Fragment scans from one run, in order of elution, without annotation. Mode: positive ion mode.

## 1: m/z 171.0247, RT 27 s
picco 83.0480: 5, picco 101.0189: 7, picco 114.0519: 6, picco 125.9867: 6, picco 129.0197: 6, picco 131.0313: 5, picco 140.0009: 7, picco 142.0416: 10, picco 143.9919: 13, picco 152.9542: 15, picco 171.0264: 100

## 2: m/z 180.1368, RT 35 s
picco 85.0266: 3, picco 103.0553: 4, picco 121.0219: 3, picco 121.0646: 48, picco 122.0644: 3, picco 130.9790: 4, picco 132.0058: 4, picco 132.9503: 3, picco 147.0416: 4, picco 148.9873: 4, picco 152.0752: 5, picco 153.0326: 4, picco 157.9660: 4, picco 165.0465: 3, picco 169.0432: 3, picco 170.0175: 9, picco 171.0457: 5, picco 172.1093: 4, picco 172.9799: 4, picco 176.9730: 3, picco 178.0286: 5, picco 180.1364: 100

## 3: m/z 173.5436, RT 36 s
picco 110.9727: 5, picco 122.0141: 5, picco 124.9718: 5, picco 128.0293: 5, picco 132.0034: 10, picco 145.1017: 5, picco 150.0142: 8, picco 153.0267: 7, picco 162.0388: 17, picco 170.0422: 5, picco 171.0397: 100

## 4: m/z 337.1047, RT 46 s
picco 85.0683: 7, picco 114.9431: 5, picco 116.0726: 5, picco 121.0258: 5, picco 173.0723: 3, picco 175.0258: 6, picco 202.9416: 9, picco 211.0619: 5, picco 231.9483: 9, picco 234.8454: 5, picco 239.9925: 10, picco 246.0892: 12, picco 261.0215: 10, picco 283.9421: 8, picco 296.9127: 8, picco 301.0305: 5, picco 307.0681: 7, picco 314.9192: 15, picco 317.1261: 5, picco 319.1039: 5, picco 328.0369: 5, picco 335.1217: 11, picco 337.1061: 100

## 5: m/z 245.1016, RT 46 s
picco 120.0804: 37, picco 125.0606: 29, picco 131.0510: 32, picco 159.0392: 24, picco 175.0356: 44, picco 176.9908: 15, picco 177.9707: 22, picco 187.0383: 36, picco 189.0523: 93, picco 189.1271: 18, picco 190.0565: 54, picco 196.9404: 26, picco 203.0500: 20, picco 212.9360: 22, picco 214.0695: 20, picco 226.9184: 22, picco 229.0824: 100, picco 230.0860: 32, picco 234.9414: 47, picco 236.9431: 20

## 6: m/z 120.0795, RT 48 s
picco 96.9930: 4, picco 102.9910: 2, picco 103.0537: 5, picco 105.0549: 2, picco 115.0059: 1, picco 118.0383: 3, picco 120.0792: 100

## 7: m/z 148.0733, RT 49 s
picco 78.9973: 14, picco 88.9498: 5, picco 103.0538: 9, picco 120.0257: 8, picco 120.0827: 13, picco 120.9761: 11, picco 122.0245: 13, picco 123.9620: 9, picco 131.0452: 9, picco 133.0591: 16, picco 137.0185: 11, picco 148.0750: 100

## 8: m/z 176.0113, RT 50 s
picco 106.9932: 97, picco 115.0372: 61, picco 132.0242: 100, picco 140.9502: 55, picco 145.0272: 52, picco 147.0448: 84, picco 156.9639: 61, picco 159.9689: 84, picco 168.9598: 55

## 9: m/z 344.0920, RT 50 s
picco 105.0392: 7, picco 138.0561: 13, picco 152.0469: 8, picco 160.0540: 6, picco 163.0787: 12, picco 172.0263: 5, picco 173.0376: 7, picco 179.0425: 11, picco 182.0431: 38, picco 184.9750: 11, picco 189.0431: 12, picco 190.0389: 7, picco 202.9341: 8, picco 203.0337: 11, picco 208.0507: 7, picco 239.8650: 5, picco 241.0234: 9, picco 246.9043: 10, picco 254.9345: 9, picco 264.9065: 18, picco 276.0559: 8, picco 279.8965: 6, picco 299.0032: 8, picco 307.0046: 6, picco 308.9682: 7, picco 314.9918: 15, picco 320.9062: 7, picco 344.0930: 100

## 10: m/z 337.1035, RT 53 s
picco 133.9797: 7, picco 159.0680: 6, picco 160.0594: 11, picco 161.0866: 7, picco 162.0351: 7, picco 163.0774: 6, picco 219.0173: 5, picco 232.8949: 4, picco 234.9379: 4, picco 238.8934: 4, picco 253.0685: 6, picco 258.8882: 5, picco 268.0598: 6, picco 278.8781: 5, picco 282.8457: 9, picco 283.1298: 7, picco 290.0782: 5, picco 294.8776: 7, picco 296.9158: 6, picco 299.8991: 6, picco 300.1063: 9, picco 303.0460: 7, picco 308.9009: 7, picco 309.3513: 8, picco 314.8481: 4, picco 314.9496: 6, picco 335.1573: 7, picco 337.1083: 100

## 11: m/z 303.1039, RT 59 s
picco 134.9385: 8, picco 151.0354: 7, picco 167.1051: 8, picco 183.0642: 9, picco 186.9897: 10, picco 193.0377: 11, picco 194.9413: 8, picco 200.1363: 9, picco 217.0138: 7, picco 217.9750: 11, picco 240.0252: 10, picco 243.0945: 10, picco 259.0503: 6, picco 259.0957: 29, picco 261.1034: 7, picco 262.0369: 12, picco 274.9950: 11, picco 276.0852: 8, picco 279.0402: 8, picco 283.9028: 6, picco 284.2442: 7, picco 285.1085: 10, picco 295.0415: 6, picco 298.2595: 11, picco 301.0636: 32, picco 301.1222: 28, picco 303.1030: 100

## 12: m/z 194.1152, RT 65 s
picco 84.9576: 6, picco 107.0466: 8, picco 135.0399: 6, picco 143.0274: 12, picco 150.0093: 9, picco 153.0721: 6, picco 155.0294: 10, picco 170.0392: 7, picco 174.9804: 6, picco 176.9772: 5, picco 179.0314: 3, picco 194.1165: 100

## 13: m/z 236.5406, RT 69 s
picco 97.0289: 9, picco 105.0324: 34, picco 116.9615: 14, picco 124.9930: 11, picco 137.9652: 13, picco 158.1055: 6, picco 158.9972: 8, picco 182.0314: 12, picco 196.9162: 12, picco 198.9692: 14, picco 200.9405: 7, picco 202.1704: 9, picco 202.9229: 9, picco 203.0822: 16, picco 211.0395: 10, picco 213.9289: 14, picco 216.9356: 9, picco 216.9624: 5, picco 216.9986: 6, picco 218.9575: 9, picco 225.0314: 100, picco 228.9018: 10, picco 233.0640: 6, picco 234.9333: 18, picco 234.9525: 41, picco 234.9951: 9

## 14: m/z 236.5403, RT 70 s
picco 99.9758: 8, picco 105.0329: 100, picco 106.0480: 7, picco 120.0817: 8, picco 140.9798: 7, picco 158.9941: 11, picco 161.0547: 7, picco 169.0042: 19, picco 177.0055: 27, picco 184.9691: 6, picco 190.9858: 10, picco 191.0608: 7, picco 193.0183: 8, picco 194.9512: 8, picco 206.9844: 6, picco 213.0074: 8, picco 220.9995: 7, picco 221.0237: 5, picco 225.0386: 10, picco 227.0433: 12, picco 228.8028: 13, picco 228.9520: 14, picco 232.9174: 8, picco 234.9510: 16, picco 235.0235: 11

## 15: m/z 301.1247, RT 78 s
picco 107.0468: 10, picco 109.0246: 12, picco 126.0534: 11, picco 131.0513: 11, picco 136.0446: 7, picco 145.0227: 9, picco 145.0500: 12, picco 147.0414: 30, picco 153.0515: 9, picco 161.0561: 16, picco 173.0517: 8, picco 174.0312: 11, picco 176.9344: 8, picco 179.0670: 8, picco 183.0487: 7, picco 187.1054: 10, picco 205.0515: 7, picco 208.0585: 8, picco 211.0285: 7, picco 229.0429: 9, picco 231.0283: 9, picco 231.0560: 14, picco 231.0858: 8, picco 239.8837: 8, picco 247.0960: 8, picco 259.0956: 15, picco 280.1312: 11, picco 301.1253: 100

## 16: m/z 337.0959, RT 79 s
picco 81.0345: 9, picco 86.9920: 12, picco 122.0218: 8, picco 127.0355: 8, picco 143.9563: 11, picco 147.0417: 22, picco 153.0541: 10, picco 155.0707: 42, picco 165.0552: 10, picco 171.0018: 11, picco 171.0887: 8, picco 174.8997: 11, picco 191.0784: 9, picco 215.1026: 8, picco 230.0136: 12, picco 269.0621: 9, picco 274.1098: 8, picco 279.0354: 10, picco 287.0346: 12, picco 294.9178: 12, picco 295.0312: 9, picco 299.8549: 9, picco 302.1222: 12, picco 307.1488: 12, picco 314.8568: 8, picco 321.1268: 12, picco 324.9675: 9, picco 337.0998: 100

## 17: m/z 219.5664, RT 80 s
picco 98.9750: 26, picco 105.0318: 100, picco 110.0705: 11, picco 119.0454: 8, picco 120.0275: 9, picco 126.0005: 10, picco 135.0697: 11, picco 135.1153: 16, picco 137.9627: 15, picco 150.0887: 9, picco 177.0107: 11, picco 186.0415: 16, picco 188.9706: 12, picco 191.0197: 8, picco 191.0590: 6, picco 197.0130: 9, picco 204.0564: 11, picco 206.9868: 8, picco 210.0659: 17, picco 210.9997: 15, picco 211.0189: 22, picco 212.9417: 9, picco 214.9300: 8

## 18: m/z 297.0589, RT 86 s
picco 105.0322: 100, picco 136.0614: 32, picco 297.0596: 7

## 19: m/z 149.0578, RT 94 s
picco 105.0446: 3, picco 117.0322: 11, picco 121.0372: 4, picco 130.0034: 8, picco 130.0919: 3, picco 134.0359: 19, picco 149.0581: 100

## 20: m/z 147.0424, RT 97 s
picco 91.0519: 9, picco 114.0053: 9, picco 119.0474: 9, picco 129.9325: 11, picco 130.0100: 8, picco 135.9766: 5, picco 136.9536: 6, picco 147.0421: 100

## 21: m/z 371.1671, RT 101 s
picco 106.0220: 5, picco 109.1034: 4, picco 124.0383: 8, picco 127.0427: 3, picco 128.0469: 3, picco 131.0488: 3, picco 147.0430: 16, picco 159.0163: 3, picco 176.0290: 4, picco 177.0547: 16, picco 192.0456: 4, picco 195.0759: 3, picco 203.0570: 3, picco 250.0676: 10, picco 268.0811: 8, picco 277.1623: 3, picco 283.9405: 3, picco 299.0129: 6, picco 310.0271: 4, picco 317.1205: 3, picco 327.1586: 3, picco 353.0974: 4, picco 354.8882: 4, picco 356.9772: 4, picco 360.2534: 3, picco 369.0664: 5, picco 369.1007: 4, picco 371.1680: 100

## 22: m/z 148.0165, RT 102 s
picco 102.9752: 35, picco 103.0522: 47, picco 117.0325: 63, picco 119.0320: 30, picco 125.0038: 58, picco 130.0056: 91, picco 134.0326: 35, picco 134.0588: 63, picco 148.0202: 100

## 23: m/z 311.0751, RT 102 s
picco 77.0352: 8, picco 85.0267: 16, picco 91.0537: 22, picco 97.0315: 19, picco 105.0311: 36, picco 106.0375: 11, picco 123.0423: 7, picco 129.0462: 9, picco 133.0301: 12, picco 145.0272: 7, picco 177.0537: 16, picco 193.0511: 20, picco 196.0865: 7, picco 219.0140: 8, picco 222.0697: 6, picco 238.1769: 8, picco 255.0313: 8, picco 262.0532: 9, picco 265.0710: 8, picco 265.1548: 7, picco 267.0065: 9, picco 277.8123: 6, picco 279.0619: 100, picco 288.0684: 21, picco 296.0605: 10, picco 297.0360: 7, picco 297.0704: 13, picco 309.1422: 18

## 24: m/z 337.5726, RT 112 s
picco 119.0496: 12, picco 126.8921: 10, picco 127.0387: 12, picco 137.0334: 11, picco 147.0423: 70, picco 177.0023: 14, picco 177.0501: 12, picco 178.0478: 46, picco 214.0283: 10, picco 215.0269: 27, picco 216.0313: 15, picco 227.0284: 15, picco 239.0363: 13, picco 242.0270: 11, picco 252.0524: 14, picco 257.0369: 14, picco 266.0433: 20, picco 272.0377: 17, picco 273.1080: 14, picco 275.0528: 20, picco 281.0567: 12, picco 283.1849: 18, picco 295.0581: 15, picco 317.0600: 100, picco 317.3932: 11, picco 318.0630: 28, picco 318.1617: 12, picco 326.0664: 35

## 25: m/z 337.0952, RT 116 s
picco 124.0713: 23, picco 128.9866: 26, picco 129.0932: 22, picco 142.0832: 28, picco 144.9822: 21, picco 145.0272: 39, picco 152.0556: 33, picco 163.0327: 44, picco 168.1008: 27, picco 171.1032: 24, picco 175.0912: 22, picco 233.0652: 25, picco 245.0015: 24, picco 261.0249: 24, picco 266.0489: 26, picco 269.9002: 22, picco 281.0480: 42, picco 290.9183: 28, picco 303.0649: 28, picco 307.0734: 30, picco 308.0331: 27, picco 312.9250: 100, picco 313.0110: 26, picco 314.0892: 39, picco 317.0695: 25, picco 319.2166: 22, picco 321.9293: 28, picco 326.9139: 28

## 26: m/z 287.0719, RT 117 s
picco 91.0523: 10, picco 107.0872: 12, picco 127.0368: 10, picco 128.0313: 9, picco 133.0984: 12, picco 144.0638: 12, picco 145.0620: 12, picco 147.0394: 9, picco 153.0231: 10, picco 161.0099: 12, picco 183.0235: 12, picco 198.0912: 10, picco 207.0663: 23, picco 225.0906: 10, picco 227.9759: 10, picco 236.9904: 10, picco 237.0984: 10, picco 241.0723: 10, picco 243.1043: 19, picco 244.9385: 15, picco 250.1518: 13, picco 251.0613: 12, picco 257.0741: 13, picco 268.1024: 13, picco 279.0373: 10, picco 281.0591: 9, picco 281.9113: 10, picco 287.0717: 100

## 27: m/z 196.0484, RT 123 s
picco 93.0555: 37, picco 107.0477: 34, picco 108.0119: 34, picco 128.0111: 24, picco 135.0425: 18, picco 135.0791: 100, picco 136.0461: 67, picco 152.0487: 34, picco 156.9642: 31, picco 161.0351: 90, picco 170.0507: 39, picco 173.0275: 43, picco 173.0925: 28, picco 174.9738: 87, picco 179.0615: 25, picco 189.9671: 46, picco 192.0577: 37, picco 192.9754: 43, picco 193.0611: 45, picco 196.0485: 42

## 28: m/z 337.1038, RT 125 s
picco 115.0604: 7, picco 116.0692: 8, picco 163.0367: 12, picco 165.0564: 7, picco 177.0538: 20, picco 190.0248: 8, picco 200.0065: 7, picco 213.1135: 9, picco 225.9803: 7, picco 230.0295: 8, picco 241.0639: 10, picco 257.0702: 10, picco 272.9697: 10, picco 273.0557: 8, picco 279.0824: 7, picco 281.0464: 17, picco 285.1118: 7, picco 287.0627: 10, picco 290.0658: 8, picco 294.9212: 10, picco 296.2069: 7, picco 303.1597: 8, picco 313.0220: 8, picco 318.1335: 7, picco 326.0920: 8, picco 327.0240: 8, picco 335.0722: 9, picco 337.1037: 100

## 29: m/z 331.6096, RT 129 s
picco 98.9704: 5, picco 116.9846: 6, picco 149.0574: 10, picco 152.9824: 5, picco 167.0672: 13, picco 177.0074: 5, picco 187.0704: 5, picco 189.0849: 6, picco 212.2045: 5, picco 219.1012: 8, picco 241.0772: 4, picco 249.1102: 12, picco 287.0515: 5, picco 320.1003: 100, picco 329.1077: 51

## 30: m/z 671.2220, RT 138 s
picco 135.0703: 7, picco 137.0597: 12, picco 138.0908: 18, picco 148.0366: 7, picco 162.0652: 7, picco 163.0772: 7, picco 175.0372: 27, picco 177.0533: 44, picco 178.0592: 9, picco 207.0635: 100, picco 208.0703: 10, picco 240.9704: 6, picco 313.0690: 9, picco 321.0949: 8, picco 332.0565: 7, picco 338.1160: 8, picco 347.0737: 31, picco 351.1039: 8, picco 369.1181: 19, picco 388.0965: 8, picco 445.1858: 7, picco 457.0703: 9, picco 466.1399: 7, picco 587.0943: 8, picco 649.1077: 9, picco 653.2498: 7, picco 654.2531: 29, picco 668.1583: 8

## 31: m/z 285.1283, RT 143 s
picco 85.1003: 20, picco 97.0285: 35, picco 98.9739: 42, picco 111.0429: 27, picco 114.9545: 26, picco 122.0217: 27, picco 147.0698: 40, picco 156.0918: 25, picco 165.0047: 29, picco 191.0210: 28, picco 201.0024: 23, picco 206.0739: 37, picco 212.0440: 26, picco 223.0643: 22, picco 229.0763: 43, picco 233.0760: 67, picco 235.0832: 23, picco 242.0770: 96, picco 243.0764: 21, picco 251.0861: 100, picco 251.1555: 24, picco 253.1086: 24, picco 257.7814: 29, picco 262.0826: 23, picco 263.0922: 22, picco 275.0898: 29, picco 283.0837: 28, picco 285.1287: 76

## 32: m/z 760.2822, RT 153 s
picco 135.0632: 5, picco 150.0911: 66, picco 151.0931: 7, picco 177.0194: 3, picco 271.0584: 46, picco 272.0608: 8, picco 273.0646: 4, picco 314.0701: 3, picco 316.0826: 3, picco 421.1274: 19, picco 423.1287: 3, picco 425.8610: 3, picco 452.1693: 35, picco 453.1777: 13, picco 760.2804: 100

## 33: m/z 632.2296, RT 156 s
picco 204.0654: 4, picco 205.0722: 7, picco 207.0634: 16, picco 219.0851: 5, picco 220.0952: 5, picco 263.0901: 4, picco 264.1202: 100, picco 265.1237: 12, picco 291.1013: 4, picco 329.0860: 4, picco 615.1376: 4, picco 632.2305: 60

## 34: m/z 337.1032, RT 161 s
picco 147.0404: 5, picco 161.0215: 6, picco 167.0697: 5, picco 177.0917: 6, picco 179.0132: 8, picco 207.0405: 6, picco 212.0944: 5, picco 215.0861: 6, picco 230.9275: 6, picco 231.0478: 9, picco 231.9308: 5, picco 240.8784: 5, picco 253.0843: 6, picco 260.7579: 5, picco 271.0604: 7, picco 277.0776: 12, picco 278.1094: 7, picco 294.1914: 5, picco 294.8605: 5, picco 300.1005: 5, picco 306.0972: 9, picco 315.0896: 7, picco 316.0952: 6, picco 318.1346: 7, picco 321.2407: 5, picco 324.0938: 12, picco 333.0802: 6, picco 337.1044: 100

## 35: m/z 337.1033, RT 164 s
picco 95.0853: 8, picco 145.0280: 9, picco 147.0419: 9, picco 151.0751: 8, picco 173.0776: 8, picco 177.0555: 25, picco 187.0577: 11, picco 188.9655: 10, picco 202.0347: 9, picco 203.0743: 8, picco 207.0641: 8, picco 219.1768: 8, picco 237.0248: 8, picco 241.0799: 11, picco 251.0204: 9, picco 269.0229: 11, picco 273.0484: 9, picco 276.8896: 10, picco 280.0017: 9, picco 294.9167: 11, picco 295.0810: 9, picco 301.0941: 12, picco 312.9313: 9, picco 313.8590: 11, picco 323.1213: 8, picco 326.0983: 9, picco 328.1079: 10, picco 337.1019: 100

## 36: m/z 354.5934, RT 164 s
picco 80.9941: 6, picco 84.9447: 6, picco 85.0273: 17, picco 110.9711: 7, picco 142.9995: 8, picco 153.0165: 12, picco 158.9944: 5, picco 173.9988: 8, picco 175.0662: 5, picco 177.0581: 11, picco 179.0289: 8, picco 179.0608: 6, picco 205.0586: 7, picco 219.0155: 6, picco 233.0549: 8, picco 237.0299: 16, picco 259.0518: 5, picco 265.0149: 9, picco 301.0729: 14, picco 303.0862: 40, picco 325.0706: 33, picco 325.1805: 6, picco 326.0715: 6, picco 334.0787: 66, picco 334.3270: 6, picco 337.1241: 7, picco 343.0850: 100, picco 345.1476: 5

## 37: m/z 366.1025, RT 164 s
picco 153.0162: 25, picco 161.0123: 4, picco 177.0532: 22, picco 185.0071: 5, picco 203.0234: 6, picco 219.0156: 6, picco 237.0261: 13, picco 301.0702: 7, picco 303.0849: 29, picco 304.0864: 8, picco 325.0745: 50, picco 334.0796: 57, picco 343.0842: 100, picco 344.0844: 7, picco 359.0416: 5

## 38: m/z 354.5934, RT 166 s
picco 85.0263: 21, picco 87.0415: 15, picco 129.0554: 18, picco 137.0662: 15, picco 140.9836: 19, picco 153.0190: 47, picco 161.1047: 13, picco 177.0568: 12, picco 185.0146: 22, picco 201.0540: 12, picco 202.9698: 14, picco 221.0548: 18, picco 245.0320: 12, picco 250.0432: 12, picco 252.0480: 27, picco 255.0392: 14, picco 262.0283: 12, picco 273.0503: 12, picco 291.0383: 12, picco 303.0380: 15, picco 303.0857: 56, picco 304.0853: 18, picco 325.0738: 100, picco 325.7116: 13, picco 330.2500: 15, picco 334.0832: 80, picco 343.0450: 15, picco 343.0868: 69

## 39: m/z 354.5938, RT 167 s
picco 85.0277: 33, picco 90.1233: 21, picco 112.9912: 14, picco 133.0658: 13, picco 151.0769: 26, picco 153.0170: 43, picco 158.9928: 22, picco 177.0068: 18, picco 177.0552: 55, picco 178.9800: 16, picco 179.0698: 14, picco 195.0285: 14, picco 201.0114: 14, picco 201.0606: 22, picco 207.0653: 35, picco 221.0307: 14, picco 233.0318: 17, picco 252.0426: 16, picco 257.0454: 15, picco 261.0494: 41, picco 303.0855: 84, picco 316.2122: 16, picco 325.0751: 100, picco 334.0787: 86, picco 336.0866: 17, picco 337.1194: 15, picco 343.0409: 26, picco 343.0811: 72

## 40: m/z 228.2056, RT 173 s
picco 90.9737: 10, picco 127.0523: 10, picco 147.0354: 9, picco 149.0497: 9, picco 151.1072: 10, picco 156.1417: 15, picco 159.0434: 27, picco 163.9473: 11, picco 171.0397: 11, picco 171.0775: 9, picco 175.0379: 51, picco 177.0016: 9, picco 183.0803: 14, picco 183.1473: 100, picco 184.1513: 23, picco 185.0604: 15, picco 185.9983: 9, picco 187.0349: 13, picco 187.0794: 10, picco 189.0561: 16, picco 197.0555: 14, picco 204.0259: 10, picco 204.9695: 10, picco 211.0741: 20, picco 214.0651: 14, picco 222.0302: 9, picco 223.0146: 9, picco 228.2093: 22

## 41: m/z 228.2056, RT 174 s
picco 85.0284: 18, picco 117.0721: 15, picco 140.9737: 11, picco 142.0759: 12, picco 143.0826: 13, picco 148.0474: 14, picco 158.0140: 20, picco 159.0418: 33, picco 159.0707: 15, picco 169.0467: 14, picco 170.0713: 15, picco 171.0089: 14, picco 175.0392: 94, picco 181.0259: 11, picco 183.0812: 15, picco 183.1485: 100, picco 184.1391: 16, picco 187.0315: 24, picco 187.0740: 20, picco 191.1058: 15, picco 194.0238: 11, picco 201.0937: 12, picco 208.0853: 14, picco 211.0712: 12, picco 213.0528: 34, picco 214.0612: 51, picco 217.9839: 13, picco 228.2070: 35

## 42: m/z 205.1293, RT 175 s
picco 91.0521: 6, picco 117.0311: 8, picco 119.0504: 9, picco 124.9992: 7, picco 146.9555: 4, picco 148.1072: 7, picco 157.0377: 5, picco 171.0153: 6, picco 175.0363: 13, picco 176.0434: 6, picco 178.1159: 11, picco 181.0615: 7, picco 196.1312: 7, picco 197.9327: 9, picco 205.1321: 100

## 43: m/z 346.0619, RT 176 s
picco 142.9741: 7, picco 143.0009: 13, picco 146.0703: 9, picco 149.0652: 9, picco 149.0983: 7, picco 166.0801: 7, picco 199.0164: 7, picco 199.0793: 8, picco 201.0050: 10, picco 206.1254: 8, picco 207.0650: 7, picco 213.0403: 8, picco 217.0345: 15, picco 219.0189: 11, picco 220.0861: 9, picco 243.0134: 9, picco 262.9528: 8, picco 279.0246: 8, picco 288.9646: 9, picco 289.0338: 8, picco 321.0611: 7, picco 323.7818: 8, picco 324.0679: 34, picco 332.0528: 29, picco 333.0554: 22, picco 335.0046: 7, picco 335.9968: 7, picco 346.0623: 100

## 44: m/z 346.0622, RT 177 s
picco 110.0286: 8, picco 131.0453: 8, picco 140.9859: 8, picco 155.0031: 8, picco 155.1041: 7, picco 156.0756: 9, picco 167.0704: 11, picco 173.0972: 8, picco 175.0351: 10, picco 177.0464: 11, picco 188.0076: 11, picco 192.1030: 9, picco 224.0895: 7, picco 228.0886: 9, picco 229.0987: 9, picco 243.0216: 8, picco 253.0377: 15, picco 259.0497: 9, picco 260.1338: 10, picco 291.0410: 10, picco 292.1302: 8, picco 294.9621: 8, picco 301.0250: 11, picco 303.0386: 9, picco 323.8177: 9, picco 332.0568: 33, picco 333.0660: 10, picco 346.0651: 100

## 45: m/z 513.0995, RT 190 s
picco 87.0433: 5, picco 105.0359: 4, picco 115.0516: 5, picco 145.0296: 12, picco 149.0197: 9, picco 177.0526: 30, picco 178.0634: 6, picco 199.0360: 30, picco 200.0399: 7, picco 207.0653: 12, picco 229.0753: 5, picco 243.7563: 7, picco 249.0935: 4, picco 277.0815: 5, picco 318.0590: 12, picco 319.0420: 4, picco 331.0153: 5, picco 337.0496: 57, picco 338.0539: 11, picco 348.1028: 13, picco 470.8838: 5, picco 487.1571: 5, picco 490.1384: 6, picco 510.1347: 6, picco 510.1636: 10, picco 510.2656: 5, picco 511.1633: 7, picco 513.1023: 100

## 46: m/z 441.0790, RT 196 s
picco 76.0225: 9, picco 91.0295: 10, picco 119.0844: 9, picco 127.0343: 15, picco 145.0258: 8, picco 149.0141: 9, picco 163.0737: 8, picco 167.0713: 8, picco 175.1470: 8, picco 177.0022: 10, picco 192.0254: 9, picco 218.0413: 8, picco 223.1089: 9, picco 229.0833: 8, picco 246.0475: 17, picco 247.0972: 8, picco 269.1017: 9, picco 282.1508: 11, picco 294.0804: 8, picco 355.1838: 10, picco 397.1772: 12, picco 398.1795: 15, picco 402.1407: 11, picco 403.2562: 9, picco 423.1198: 8, picco 431.1384: 8, picco 439.2252: 21, picco 441.0811: 100

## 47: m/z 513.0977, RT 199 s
picco 117.0311: 6, picco 119.0837: 5, picco 120.0525: 5, picco 129.1004: 5, picco 137.0598: 10, picco 145.0651: 7, picco 147.0430: 8, picco 165.0912: 9, picco 175.0359: 6, picco 175.0722: 7, picco 175.1117: 7, picco 177.0554: 38, picco 177.1172: 5, picco 178.0433: 6, picco 199.0358: 8, picco 207.0569: 6, picco 265.0861: 5, picco 276.9492: 6, picco 291.0373: 7, picco 319.0414: 7, picco 331.0980: 6, picco 336.0887: 6, picco 337.0519: 45, picco 378.0424: 6, picco 505.1429: 5, picco 510.1273: 7, picco 510.1839: 8, picco 513.0996: 100

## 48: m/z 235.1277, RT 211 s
picco 93.0663: 9, picco 147.0803: 7, picco 155.0592: 8, picco 160.1200: 7, picco 181.9186: 9, picco 185.9659: 9, picco 192.9511: 12, picco 198.9223: 7, picco 200.9519: 11, picco 212.9632: 8, picco 219.0643: 10, picco 219.1783: 7, picco 231.9259: 4, picco 235.1275: 100

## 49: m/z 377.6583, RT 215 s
picco 143.0835: 2, picco 183.0565: 2, picco 192.0179: 2, picco 214.0069: 2, picco 257.0886: 2, picco 268.1058: 2, picco 269.1598: 2, picco 276.1183: 3, picco 283.0764: 2, picco 287.1156: 2, picco 310.1387: 2, picco 325.1251: 2, picco 327.0445: 2, picco 328.1367: 2, picco 339.3880: 2, picco 340.1643: 2, picco 345.1396: 2, picco 348.1415: 2, picco 349.1190: 2, picco 354.1583: 2, picco 354.6617: 16, picco 355.1566: 11, picco 362.6509: 11, picco 363.1564: 3, picco 364.6574: 3, picco 368.6519: 6, picco 369.1556: 4, picco 377.6564: 100

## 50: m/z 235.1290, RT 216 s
picco 99.9837: 10, picco 143.1464: 5, picco 169.9253: 8, picco 175.0775: 10, picco 186.9268: 12, picco 188.9730: 7, picco 194.0134: 14, picco 198.9276: 6, picco 208.8283: 17, picco 210.9487: 7, picco 212.9172: 8, picco 212.9664: 6, picco 229.9880: 8, picco 235.1278: 100

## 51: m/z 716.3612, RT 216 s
picco 169.1327: 18, picco 185.0908: 7, picco 197.1287: 12, picco 238.1163: 5, picco 254.1070: 7, picco 282.1411: 4, picco 351.1714: 6, picco 369.1812: 5, picco 454.2695: 6, picco 482.2606: 5, picco 490.2672: 4, picco 518.2594: 8, picco 688.3644: 6, picco 696.3708: 11, picco 698.3450: 9, picco 714.3796: 93, picco 716.3600: 100

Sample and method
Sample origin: Citrus sinensis
MS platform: maXis 4G
Study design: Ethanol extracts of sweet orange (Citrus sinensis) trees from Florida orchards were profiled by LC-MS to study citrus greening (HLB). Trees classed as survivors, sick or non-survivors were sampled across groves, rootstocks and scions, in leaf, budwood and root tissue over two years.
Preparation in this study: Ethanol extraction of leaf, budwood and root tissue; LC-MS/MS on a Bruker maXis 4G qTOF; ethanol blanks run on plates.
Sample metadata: health: Survivor; material: Budwood; disease rating: 2.5; extract: ethanol; strain: Parson Brown scion; setting: orchard grove; genotype: rootstock Sour Orange
Project: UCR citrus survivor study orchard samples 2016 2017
